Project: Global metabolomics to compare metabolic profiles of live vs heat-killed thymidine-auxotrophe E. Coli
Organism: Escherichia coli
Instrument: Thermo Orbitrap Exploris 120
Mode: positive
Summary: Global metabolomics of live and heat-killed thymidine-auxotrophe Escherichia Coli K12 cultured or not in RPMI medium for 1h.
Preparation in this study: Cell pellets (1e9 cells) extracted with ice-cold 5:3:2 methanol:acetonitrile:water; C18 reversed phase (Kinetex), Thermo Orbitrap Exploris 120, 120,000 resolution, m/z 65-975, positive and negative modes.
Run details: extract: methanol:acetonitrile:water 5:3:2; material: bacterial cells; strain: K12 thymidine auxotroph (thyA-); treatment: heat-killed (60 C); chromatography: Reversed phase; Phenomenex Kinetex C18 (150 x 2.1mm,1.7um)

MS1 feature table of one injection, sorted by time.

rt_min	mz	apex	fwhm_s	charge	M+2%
2.02	727.640	7.6e4	2	-	-
2.02	335.306	7.1e4	4	-	-
2.02	755.662	6.9e4	3	-	-
2.02	155.107	6.8e4	3	-	-
2.02	555.267	6.8e4	5	-	-
2.02	269.211	6.2e4	10	-	-
2.02	736.631	6.1e4	4	-	-
2.02	193.159	5.5e4	1	-	-
2.02	362.926	5.5e4	4	-	-
2.03	98.014	1.2e5	14	-	-
2.03	740.644	1.0e5	5	-	-
2.03	78.281	9.7e4	4	-	-
2.03	454.293	9.0e4	11	-	-
2.03	718.539	8.8e4	4	-	-
2.03	744.555	8.7e4	2	-	-
2.03	716.523	5.3e4	4	-	-
2.03	729.647	5.1e4	4	-	-
2.03	725.628	4.9e4	3	-	-
2.03	181.988	4.8e4	2	-	-
2.03	78.392	4.3e4	4	-	-
2.03	213.146	8.7e5	1	-	-
2.03	478.153	1.0e5	1	-	-
2.03	491.101	5.8e4	2	-	-
2.04	241.567	8.6e5	4	2	-
2.04	388.196	5.7e5	1	-	-
2.04	263.080	4.5e5	3	-	-
2.04	354.111	3.2e5	2	-	-
2.04	145.050	2.8e5	2	-	-
2.04	516.332	2.8e5	2	-	-
2.04	88.594	2.6e5	4	-	-
2.04	197.595	2.3e5	2	-	-
2.04	96.794	2.1e5	4	-	-
2.04	159.081	1.9e5	2	-	-
2.05	263.091	9.6e5	3	1	-
2.05	460.270	8.7e5	2	1	-
2.05	105.071	8.1e5	2	-	-
2.05	434.217	7.3e5	2	1	-
2.05	293.102	7.2e5	1	-	-
2.05	416.207	6.2e5	4	1	-
2.05	101.052	5.4e5	2	-	-
2.05	88.043	4.7e5	2	-	-
2.05	427.134	4.5e5	5	-	-
2.05	262.080	4.1e5	4	-	-
2.05	102.291	3.4e5	2	-	-
2.05	97.046	3.0e5	2	-	-
2.05	385.165	2.5e5	2	-	-
2.05	119.048	2.5e5	2	-	-
2.05	482.103	2.0e5	4	-	-
2.05	122.307	2.0e5	1	-	-
2.05	528.108	1.7e5	4	-	-
2.05	198.835	1.6e5	4	-	-
2.05	101.303	1.5e5	3	-	-
2.05	255.232	1.4e5	7	-	-
2.05	251.572	1.4e5	2	-	-
2.05	97.045	1.3e5	1	-	-
2.05	102.542	1.1e5	4	-	-
2.05	129.055	9.1e5	2	-	-
2.05	279.093	8.4e5	2	1	-
2.05	127.039	5.8e5	2	-	-
2.05	304.300	3.9e5	3	-	-
2.05	827.273	3.5e5	2	1	-
2.05	106.072	3.3e5	2	-	-
2.05	264.078	3.2e5	3	-	-
2.05	687.249	2.9e5	1	-	-
2.05	416.640	2.4e5	4	-	-
2.05	523.130	2.0e5	5	-	-
2.05	69.033	1.9e5	1	-	-
2.05	222.053	1.6e5	4	-	-
2.05	767.341	1.5e5	5	-	-
2.05	203.107	1.5e5	1	-	-
2.05	102.290	1.5e5	1	-	-
2.06	448.233	5.6e5	2	-	-
2.06	853.294	5.5e5	4	1	-
2.06	263.582	2.9e5	3	-	-
2.06	433.295	2.7e5	2	-	-
2.06	450.188	2.2e5	4	-	-
2.06	444.238	8.8e5	2	-	-
2.06	313.237	4.6e5	3	-	-
2.06	221.053	3.4e5	3	-	-
2.06	243.565	2.9e5	4	-	-
2.06	469.233	2.6e5	2	-	-
2.06	932.661	2.3e5	3	-	-
2.06	864.326	1.8e5	4	-	-
2.06	474.268	1.7e5	3	-	-
2.06	262.582	1.4e5	5	-	-
2.07	242.567	5.1e5	5	-	-
2.07	416.137	3.7e5	3	-	-
2.07	250.572	2.1e5	3	-	-
2.07	119.086	1.7e5	4	-	-
2.07	527.287	5.9e5	7	1	-
2.07	473.265	5.7e5	2	-	-
2.07	371.327	4.2e5	2	-	-
2.07	790.428	3.0e5	1	-	-
2.07	517.255	2.8e5	4	-	-
2.07	329.175	2.4e5	2	-	-
2.07	542.250	2.2e5	2	-	-
2.07	875.278	1.0e5	1	-	-
2.08	737.330	3.6e5	1	1	-
2.08	489.106	2.6e5	2	-	-
2.08	285.243	2.4e5	2	-	-
2.08	499.244	1.8e5	5	-	-
2.08	170.096	1.5e5	2	-	-
2.08	933.664	1.4e5	2	-	-
2.08	99.014	8.3e4	2	-	-
2.08	418.223	5.7e5	7	1	-
2.08	311.164	4.9e5	2	-	-
2.08	101.052	3.5e5	1	-	-
2.08	834.417	3.0e5	2	1	-
2.08	863.323	2.2e5	4	-	-
2.08	102.092	2.2e5	3	-	-
2.08	97.046	1.6e5	2	-	-
2.08	409.134	1.6e5	2	-	-
2.08	125.090	1.5e5	1	-	-
2.08	491.101	1.4e5	2	-	-
2.08	118.528	1.1e5	3	-	-
2.08	269.130	1.1e5	2	-	-
2.08	410.147	1.0e5	2	-	-
2.08	931.310	9.5e4	2	-	-
2.08	258.279	9.2e4	4	-	-
2.08	273.242	8.3e4	3	-	-
2.08	90.146	7.8e4	2	-	-
2.09	477.150	7.7e5	3	1	-
2.09	544.327	5.0e5	1	1	-
2.09	856.399	2.2e5	2	-	-
2.09	327.008	2.2e5	2	-	-
2.09	298.347	1.9e5	2	-	-
2.09	514.291	1.7e5	3	-	-
2.09	199.181	1.3e5	2	-	-
2.09	329.005	3.9e5	1	-	-
2.09	80.037	1.7e5	9	-	-
2.09	809.351	1.3e5	2	-	-
2.09	251.572	1.2e5	1	-	-
2.09	613.125	1.2e5	2	-	-
2.09	209.154	1.2e5	3	-	-
2.09	687.248	1.0e5	2	-	-
2.10	130.159	8.7e5	9	-	-
2.10	487.105	2.7e5	5	-	-
2.10	102.034	7.5e4	4	-	-
2.10	467.121	3.9e5	4	-	-
2.10	512.276	3.1e5	3	1	-
2.10	545.137	2.1e5	2	-	-
2.10	119.049	2.0e5	3	-	-
2.10	367.154	1.7e5	2	-	-
2.10	498.260	1.3e5	3	-	-
2.10	130.522	1.1e5	14	-	-
2.11	448.244	9.3e5	2	1	-
2.11	101.071	7.8e5	2	-	-
2.11	110.071	7.5e5	3	-	-
2.11	87.092	6.0e5	2	-	-
2.11	128.118	5.9e5	2	-	-
2.11	111.092	4.5e5	3	-	-
2.11	470.288	3.2e5	2	-	-
2.11	103.087	3.1e5	2	-	-
2.11	793.320	2.8e5	2	1	-
2.11	74.060	2.5e5	5	-	-
2.11	760.370	2.3e5	1	-	-
2.11	765.325	2.1e5	1	-	-
2.11	402.191	1.9e5	2	-	-
2.11	138.103	1.6e5	3	-	-
2.11	251.128	1.5e5	2	-	-
2.11	172.170	1.2e5	1	-	-
2.11	755.663	1.1e5	12	-	-
2.11	449.237	8.3e4	2	-	-
2.11	192.138	6.0e4	2	-	-
2.11	480.309	4.8e4	3	-	-
2.11	527.275	4.8e4	1	-	-
2.11	838.450	7.7e5	1	1	16
2.11	357.170	7.0e5	2	1	-
2.11	379.152	4.7e5	2	1	-
2.11	374.196	4.2e5	2	1	-
2.11	402.228	3.8e5	2	-	-
2.11	470.225	1.6e5	1	-	-
2.11	408.251	1.3e5	2	-	-
2.11	457.204	1.1e5	2	-	-
2.11	119.014	1.0e5	4	-	-
2.11	271.188	9.4e4	2	-	-
2.11	725.631	8.5e4	11	-	-
2.11	446.688	8.1e4	1	-	-
2.11	729.647	7.5e4	2	-	-
2.11	690.507	7.3e4	11	-	-
2.11	725.521	6.9e4	3	2	-
2.11	339.289	5.9e4	2	-	-
2.11	182.962	4.5e4	2	-	-
2.11	437.193	7.2e5	2	1	-
2.11	415.211	5.1e5	2	-	-
2.11	877.532	3.2e5	2	1	-
2.11	432.202	2.4e5	2	-	-
2.11	823.367	1.8e5	2	1	-
2.11	415.175	1.4e5	1	-	-
2.11	174.957	4.2e4	2	-	-
2.12	254.602	3.4e5	5	2	-
2.12	926.533	2.9e5	4	-	-
2.12	452.250	2.2e5	4	1	-
2.12	211.087	2.1e5	1	-	-
2.12	437.157	1.8e5	2	-	-
2.12	527.367	1.4e5	2	2	-
2.12	295.190	1.4e5	2	-	-
2.12	899.514	8.6e4	2	-	-
2.12	388.212	7.6e4	2	-	-
2.12	286.144	6.3e4	2	-	-
